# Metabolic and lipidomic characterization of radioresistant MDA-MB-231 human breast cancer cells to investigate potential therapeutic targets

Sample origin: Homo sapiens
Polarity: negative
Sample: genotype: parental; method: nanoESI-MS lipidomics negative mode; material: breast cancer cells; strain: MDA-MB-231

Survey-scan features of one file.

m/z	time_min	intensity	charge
631.3	0.88	2.3e3	-
509.9	0.88	2.3e3	-
810.5	0.88	2.3e3	1
606.5	0.88	3.2e3	-
805.6	0.88	3.0e3	-
607.5	0.88	2.9e3	-
593.1	0.88	2.7e3	-
598.4	0.88	2.6e3	-
634.1	0.88	2.3e3	-
774.7	0.88	2.2e3	-
748.5	0.88	4.3e3	-
612.0	0.88	4.1e3	-
836.5	0.88	3.4e3	-
549.1	0.88	2.7e3	-
639.1	0.88	2.0e3	-
644.1	0.88	1.9e3	1
818.5	0.88	4.3e3	-
861.6	0.88	3.7e3	-
611.6	0.88	2.7e3	-
533.1	0.88	2.2e3	-
762.5	0.88	2.1e3	-
507.1	0.88	2.1e3	-
578.3	0.89	4.6e3	-
591.9	0.89	3.2e3	-
551.2	0.89	3.0e3	-
581.2	0.89	2.9e3	-
598.1	0.89	2.6e3	-
813.5	0.89	1.9e3	-
844.5	0.89	2.9e3	-
810.4	0.89	2.5e3	-
511.7	0.89	2.3e3	-
619.1	0.89	2.1e3	-
747.7	0.89	4.7e3	-
617.1	0.89	3.1e3	-
864.6	0.89	2.9e3	-
1064.7	0.89	2.5e3	-
614.7	0.89	2.4e3	-
618.6	0.89	2.4e3	-
551.4	0.89	2.0e3	-
913.6	0.89	1.8e3	-
